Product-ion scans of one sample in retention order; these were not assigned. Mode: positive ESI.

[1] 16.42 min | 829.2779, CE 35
325.182	49
429.352	55
458.372	42
487.113	20
592.129	60
620.048	16
637.852	49
694.687	93
705.562	65
732.320	65
781.337	58
808.155	44
812.263	100

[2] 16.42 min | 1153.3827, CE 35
521.321	20
915.595	100
1084.157	38

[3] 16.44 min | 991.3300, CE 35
563.150	15
725.255	16
817.099	22
874.426	100
929.693	37

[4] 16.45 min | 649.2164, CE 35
307.025	17
324.968	16
433.860	7
450.969	4
486.891	100
503.148	14
524.037	11
527.367	5
529.272	56
630.896	7

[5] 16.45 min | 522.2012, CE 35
324.991	67
342.740	10
360.126	9
432.010	5
486.347	51
487.048	100
504.072	14
504.921	83
513.254	6

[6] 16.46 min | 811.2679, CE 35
325.047	38
674.041	100

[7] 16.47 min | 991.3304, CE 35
304.398	20
753.569	18
825.614	100

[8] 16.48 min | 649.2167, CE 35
270.986	16
305.352	4
324.992	40
467.431	8
469.137	7
486.894	12
526.927	20
529.395	100
531.085	14
542.838	8
603.171	17
612.583	9
631.183	25

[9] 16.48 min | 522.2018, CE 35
324.983	51
404.207	4
441.219	10
486.292	36
486.943	100
504.031	19
504.704	50
513.256	8

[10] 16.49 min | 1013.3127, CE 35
510.263	9
671.304	22
672.272	29
689.370	43
690.336	37
791.493	11
792.413	17
833.316	17
834.349	35
851.534	90
852.392	100
894.500	10
953.312	33
954.411	63

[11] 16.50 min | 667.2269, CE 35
324.849	18
330.087	5
487.427	11
506.117	10
527.352	9
528.274	100
543.245	15
548.069	4
651.242	13

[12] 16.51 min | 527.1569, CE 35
305.145	5
347.219	56
365.183	100
366.249	4
467.233	39
468.300	5
509.328	15

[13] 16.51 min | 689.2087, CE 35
347.123	29
365.265	36
509.231	63
510.393	5
527.221	100
528.291	5
629.380	42
630.345	6
671.368	8

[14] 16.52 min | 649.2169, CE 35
210.137	11
313.085	20
324.711	22
487.205	68
527.368	16
529.221	100
531.178	30
551.312	10
582.061	25
630.380	18

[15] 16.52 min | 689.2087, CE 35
347.220	32
365.169	37
366.246	7
467.417	6
509.204	63
510.225	18
527.227	100
528.330	27
629.339	38
630.414	21
671.353	8

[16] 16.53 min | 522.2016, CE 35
324.853	41
368.396	4
486.757	100
504.941	31

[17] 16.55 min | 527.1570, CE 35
305.222	4
347.140	52
365.162	100
366.176	5
467.242	42
509.251	18

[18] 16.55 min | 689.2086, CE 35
347.216	31
365.191	36
467.357	6
509.291	68
527.266	100
528.330	7
629.271	43
630.461	6
671.349	10

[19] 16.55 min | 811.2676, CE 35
378.408	8
470.142	5
646.799	9
647.849	12
689.307	5
691.324	100
711.423	59
767.419	43

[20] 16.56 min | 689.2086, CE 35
347.142	32
348.138	5
365.266	41
366.176	10
467.285	11
509.241	75
510.327	20
527.236	100
528.311	33
629.257	51
630.261	18
631.247	5
671.390	9

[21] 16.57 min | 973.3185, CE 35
287.074	44
484.250	24
497.964	7
689.477	41
735.354	51
841.013	34
853.225	100
874.991	39

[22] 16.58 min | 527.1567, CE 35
347.216	55
348.309	4
365.170	100
366.200	6
467.206	40
468.397	9
509.303	12

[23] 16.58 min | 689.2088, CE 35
347.102	25
365.155	27
467.276	8
509.322	61
510.337	5
527.223	100
528.191	6
629.315	47
630.330	4
671.225	9

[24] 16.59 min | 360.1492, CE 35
324.384	14
325.063	100
342.344	17
343.040	5

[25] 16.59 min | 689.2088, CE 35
347.192	23
365.251	42
366.284	11
509.256	54
510.266	21
527.239	100
528.329	19
529.266	4
629.329	31
630.387	17
671.300	6

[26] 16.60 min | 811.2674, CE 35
468.880	8
509.129	15
529.477	24
646.001	45
648.335	16
655.096	45
661.233	10
691.351	100
707.253	16
720.152	10
721.330	53
732.639	35

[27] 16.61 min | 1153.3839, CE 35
1071.074	100

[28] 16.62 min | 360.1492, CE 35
324.928	100
342.131	13
342.916	8

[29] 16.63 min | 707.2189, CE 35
365.200	100
587.429	5
668.797	6
688.604	5

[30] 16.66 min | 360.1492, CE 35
325.033	100
342.110	9
342.816	13

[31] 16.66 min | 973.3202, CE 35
486.853	11
754.213	12
806.719	29
809.385	31
853.022	100
853.672	74
857.264	26
908.161	14

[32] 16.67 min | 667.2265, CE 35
325.252	15
326.260	30
487.791	63
519.218	53
527.396	14
528.219	100
549.560	46
573.962	25
577.754	82
621.876	50
631.965	33
632.946	21
649.988	17
650.727	41

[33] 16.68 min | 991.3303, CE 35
378.926	12
434.385	19
829.335	80
885.191	70
918.897	100

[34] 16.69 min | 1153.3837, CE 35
356.549	72
374.005	10
1134.771	100
1135.657	20

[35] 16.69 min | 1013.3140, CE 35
347.041	5
509.343	11
527.320	10
629.358	8
671.434	17
689.380	46
791.341	13
833.396	27
851.307	100
893.340	7
953.398	61
995.424	7

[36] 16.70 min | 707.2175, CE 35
365.235	100
475.036	5
661.105	4
668.988	6
689.065	5

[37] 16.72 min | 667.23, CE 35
324.750	8
429.205	11
487.037	16
524.317	6
527.317	100
549.256	9
568.883	15
576.648	5
605.127	9
607.150	7
621.297	5
646.902	5
648.753	35
650.735	8

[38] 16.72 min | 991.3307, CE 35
753.877	9
827.787	100
851.667	36
853.355	25
873.104	27
901.960	68
903.322	79
952.865	22

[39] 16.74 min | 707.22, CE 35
365.196	100
544.849	5

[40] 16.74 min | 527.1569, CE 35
305.099	4
347.119	61
348.262	9
365.199	100
366.256	16
407.324	6
467.266	37
468.315	10
509.214	16
510.345	5

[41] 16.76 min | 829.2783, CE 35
487.036	6
549.197	46
591.342	28
633.351	30
687.275	11
689.383	100
711.242	47
791.807	25
811.036	22
816.635	5

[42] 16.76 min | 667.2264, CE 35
325.266	16
369.034	10
429.352	17
486.957	21
489.146	6
491.668	6
495.746	31
504.494	21
527.305	100
549.220	8
550.697	5
648.829	58
650.182	10

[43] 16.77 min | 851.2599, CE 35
347.204	13
365.153	4
509.333	40
510.350	5
527.236	53
528.150	6
629.344	10
671.339	37
672.446	6
689.308	100
690.353	10
791.274	46
792.423	8
833.413	8

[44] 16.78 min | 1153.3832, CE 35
818.885	34
831.534	50
890.842	100

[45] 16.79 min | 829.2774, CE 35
429.283	25
486.966	8
591.270	100
651.012	16
689.359	97
750.955	29
769.297	32
792.475	33

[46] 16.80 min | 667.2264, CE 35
267.161	8
324.980	9
341.862	5
387.126	17
429.063	23
443.215	7
487.003	8
527.276	100
586.271	7
629.199	12
648.858	10
650.308	9

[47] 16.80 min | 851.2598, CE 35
347.187	8
365.268	7
509.278	45
527.275	56
629.345	8
671.361	36
689.279	100
690.275	10
791.408	42
792.428	5
833.228	7

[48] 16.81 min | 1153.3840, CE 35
707.793	47
1104.017	100

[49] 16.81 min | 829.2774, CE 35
364.913	96
429.170	19
479.729	62
487.731	83
690.228	100
701.490	33
712.058	42
788.667	12

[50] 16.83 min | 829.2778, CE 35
250.105	19
266.768	16
354.027	9
365.203	8
428.969	31
591.093	80
626.220	7
689.431	100
711.093	31
799.849	5
810.679	9
811.538	38

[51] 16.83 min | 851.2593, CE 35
347.182	9
365.196	7
509.252	51
527.234	55
629.381	15
671.364	50
689.287	100
690.036	9
731.391	7
791.393	39
792.407	9

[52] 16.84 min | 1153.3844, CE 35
647.221	12
973.919	100

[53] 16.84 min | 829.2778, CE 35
326.014	59
488.401	22
503.514	59
591.447	100
689.451	50
690.291	93
783.849	99
810.789	92

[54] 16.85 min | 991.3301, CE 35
365.198	84
484.420	74
543.787	17
549.214	21
592.422	21
656.278	60
773.347	100
852.698	56
873.328	85
946.113	29

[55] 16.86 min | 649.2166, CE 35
439.086	19
486.822	51
494.094	64
509.249	20
527.044	72
529.331	100
559.127	13
603.080	16
604.863	81
631.905	26

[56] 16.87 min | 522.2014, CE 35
324.976	32
342.211	4
342.930	6
486.654	100
504.847	47

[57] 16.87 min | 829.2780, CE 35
430.446	19
549.279	10
591.402	66
592.375	29
651.290	19
689.380	100
712.294	90
794.083	31
817.226	19

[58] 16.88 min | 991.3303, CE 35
280.037	65
650.620	100
689.323	79

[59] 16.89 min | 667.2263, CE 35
258.810	19
384.039	26
430.359	6
496.492	15
497.959	6
528.084	100
543.345	79
546.738	33
550.441	14
570.000	75
588.162	20
649.969	47

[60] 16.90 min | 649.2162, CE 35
325.027	40
487.128	5
527.401	11
529.411	100
531.317	5
603.068	21

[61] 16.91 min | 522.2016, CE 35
288.862	4
324.964	36
347.372	7
360.002	4
361.385	8
392.291	5
486.301	37
486.928	100
492.149	4
504.703	74

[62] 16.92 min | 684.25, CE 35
341.077	18
493.975	37
506.309	72
513.556	42
522.241	22
528.052	10
569.137	13
594.363	66
603.095	26
609.304	22
648.998	100
663.998	15
666.085	16
667.052	38

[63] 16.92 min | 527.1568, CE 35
203.102	5
305.071	5
347.095	63
348.168	26
365.162	100
366.275	37
467.156	42
468.296	16
469.210	8
509.230	11
510.133	7

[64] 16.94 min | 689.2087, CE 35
347.214	22
365.231	43
467.194	7
509.233	56
510.305	4
527.244	100
528.277	7
629.319	43
630.385	5
671.265	6

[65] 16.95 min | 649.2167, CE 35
529.136	100
559.122	31
589.069	98

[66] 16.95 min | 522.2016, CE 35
324.925	74
342.864	8
385.060	5
485.717	17
486.812	100
504.126	15
504.885	35

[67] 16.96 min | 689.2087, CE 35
347.102	36
348.183	6
365.256	60
366.247	14
467.318	6
509.271	63
510.316	20
527.259	100
528.351	47
569.338	6
629.271	53
630.309	22
671.447	12
672.264	7

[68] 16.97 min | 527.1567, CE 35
347.155	51
365.165	100
467.229	33
509.327	15

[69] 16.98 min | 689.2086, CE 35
347.182	9
365.307	55
467.274	23
499.952	6
509.387	77
527.223	100
528.064	12
629.360	30
671.522	6

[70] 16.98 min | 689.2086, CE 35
347.118	28
348.250	7
365.144	48
366.199	12
467.349	5
509.256	56
510.206	22
527.237	100
528.290	37
629.279	43
630.281	19
671.388	5

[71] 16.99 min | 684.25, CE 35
429.151	78
446.204	20
487.168	31
504.660	10
522.222	12
527.037	11
528.357	65
557.829	24
566.061	37
585.558	29
648.196	100
649.193	26
664.419	72
666.608	30

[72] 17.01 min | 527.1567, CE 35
347.211	61
365.285	100
366.292	5
467.276	41
509.360	10
510.276	6

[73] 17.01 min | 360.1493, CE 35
162.971	4
288.926	6
324.221	4
325.135	100
342.272	13
342.981	16

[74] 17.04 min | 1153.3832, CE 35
773.275	11
780.913	14
915.638	24
1014.476	14
1043.934	100
1134.975	9

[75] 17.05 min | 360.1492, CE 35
324.869	100
342.071	7
343.008	9

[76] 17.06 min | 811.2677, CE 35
469.096	20
486.812	15
528.923	22
615.978	32
676.335	100
689.314	93
691.474	27
707.732	74
713.145	47

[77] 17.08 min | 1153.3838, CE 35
388.045	100
461.687	21
812.406	30

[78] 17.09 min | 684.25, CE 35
335.152	22
360.012	35
439.180	14
486.734	60
505.040	19
512.104	48
526.266	37
528.559	69
538.857	35
566.060	26
585.999	15
624.888	35
648.800	47
666.058	100

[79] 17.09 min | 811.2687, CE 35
306.930	13
329.390	18
450.210	29
631.189	100
660.381	12
683.925	36
691.437	78
713.146	64
766.676	27

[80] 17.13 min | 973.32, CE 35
674.892	25
764.917	18
853.370	100
955.225	21

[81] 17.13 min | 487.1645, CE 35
144.848	11
315.740	13
325.011	100
358.402	12
367.117	48
389.227	18
413.136	30
426.777	11
429.059	8
432.777	7
439.137	7
449.382	7
468.858	24
469.505	8

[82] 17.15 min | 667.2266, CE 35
289.165	9
324.893	33
330.177	13
376.124	8
387.243	13
485.774	12
487.343	8
491.459	11
527.268	100
527.942	11
563.419	7
576.981	14
648.889	34
651.310	9

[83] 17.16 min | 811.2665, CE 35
309.122	15
462.177	6
689.545	16
691.472	100
693.087	14
695.081	6
713.144	13
761.706	6
765.670	6
775.213	22

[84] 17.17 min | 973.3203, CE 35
630.823	67
691.208	47
734.991	20
851.695	21
853.457	100
926.126	79
955.387	44

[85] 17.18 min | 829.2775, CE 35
257.229	21
275.180	12
325.165	33
365.425	31
384.860	15
416.880	25
429.187	100
487.042	28
639.296	40
689.455	78
749.811	44
793.444	97

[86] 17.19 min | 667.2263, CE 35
288.876	14
296.842	7
324.855	17
342.231	17
477.726	11
487.068	31
505.117	60
527.299	100
568.773	19
577.001	15
613.261	21
648.107	12
648.953	11
650.127	39

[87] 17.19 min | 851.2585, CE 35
347.326	18
365.256	6
509.332	42
527.359	100
528.253	7
629.123	6
671.322	74
689.461	84
690.401	7
791.340	77

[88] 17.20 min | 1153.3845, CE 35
613.288	100

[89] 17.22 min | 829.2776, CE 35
488.895	14
591.489	11
648.378	19
651.066	8
657.598	10
681.839	11
689.435	100
695.511	4
711.262	21

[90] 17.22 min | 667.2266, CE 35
242.807	6
325.012	10
327.040	19
387.088	6
485.042	10
527.168	100
549.203	18
595.128	12
648.990	36

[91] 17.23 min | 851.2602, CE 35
347.129	10
365.239	14
509.315	30
527.228	77
629.260	6
671.339	25
689.322	100
690.390	6
791.337	29
833.403	5

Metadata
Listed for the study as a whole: food metagenome, blank sample
MS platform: LTQ-FT (Thermo Fisher Scientific)
Sample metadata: organism: food metagenome; food: Pork sausage Vienna
Project: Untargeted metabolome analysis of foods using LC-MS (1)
